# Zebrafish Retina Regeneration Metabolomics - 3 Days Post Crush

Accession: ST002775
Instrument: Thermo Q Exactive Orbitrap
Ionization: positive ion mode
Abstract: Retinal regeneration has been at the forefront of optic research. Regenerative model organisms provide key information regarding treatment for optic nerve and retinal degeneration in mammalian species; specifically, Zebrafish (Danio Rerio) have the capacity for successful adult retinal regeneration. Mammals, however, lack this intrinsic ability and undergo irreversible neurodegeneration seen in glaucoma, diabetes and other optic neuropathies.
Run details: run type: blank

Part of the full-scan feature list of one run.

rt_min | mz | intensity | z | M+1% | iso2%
11.42 | 143.154 | 5.6e4 | - | - | -
11.44 | 647.558 | 7.7e4 | 1 | 39 | -
11.46 | 82.945 | 7.6e4 | - | - | -
11.49 | 84.081 | 4.8e6 | - | - | -
11.51 | 80.948 | 2.3e5 | - | - | -
11.51 | 285.952 | 1.1e5 | - | - | -
11.53 | 344.059 | 1.2e5 | - | - | -
11.54 | 165.925 | 5.7e4 | - | - | -
11.56 | 217.107 | 5.4e6 | - | - | -
11.60 | 84.081 | 7.9e6 | - | - | -
11.60 | 114.092 | 7.6e6 | - | - | -
11.63 | 700.627 | 6.5e4 | 1 | 61 | -
11.63 | 82.066 | 5.9e4 | - | - | -
11.65 | 84.081 | 8.5e6 | 1 | 6 | -
11.65 | 70.066 | 8.8e4 | - | - | -
11.65 | 298.082 | 6.0e4 | - | - | -
11.67 | 217.107 | 5.7e6 | - | - | -
11.67 | 223.063 | 2.9e5 | - | - | -
11.67 | 221.153 | 2.8e5 | 1 | 16 | -
11.67 | 114.074 | 1.5e5 | - | - | -
11.67 | 75.045 | 8.8e4 | - | - | -
11.67 | 121.065 | 6.7e4 | - | - | -
11.68 | 297.082 | 3.0e5 | 1 | 8 | 15
11.68 | 99.081 | 2.5e5 | - | - | -
11.70 | 135.102 | 3.1e6 | - | - | -
11.77 | 217.107 | 5.9e6 | - | - | -
11.79 | 137.107 | 8.9e4 | - | - | -
11.81 | 114.092 | 7.9e6 | - | - | -
11.84 | 137.107 | 9.9e4 | - | - | -
11.88 | 114.092 | 7.8e6 | - | - | -
11.96 | 137.107 | 1.0e5 | - | - | -
12.02 | 114.092 | 7.7e6 | - | - | -
12.03 | 135.102 | 3.6e6 | - | - | -
12.14 | 137.107 | 1.0e5 | - | - | -
12.15 | 163.133 | 1.6e6 | - | - | -
12.26 | 217.107 | 5.4e6 | - | - | -
12.36 | 137.107 | 1.1e5 | - | - | -
12.38 | 217.107 | 5.6e6 | - | - | -
12.40 | 149.117 | 4.6e5 | - | - | -
12.45 | 135.102 | 3.4e6 | - | - | -
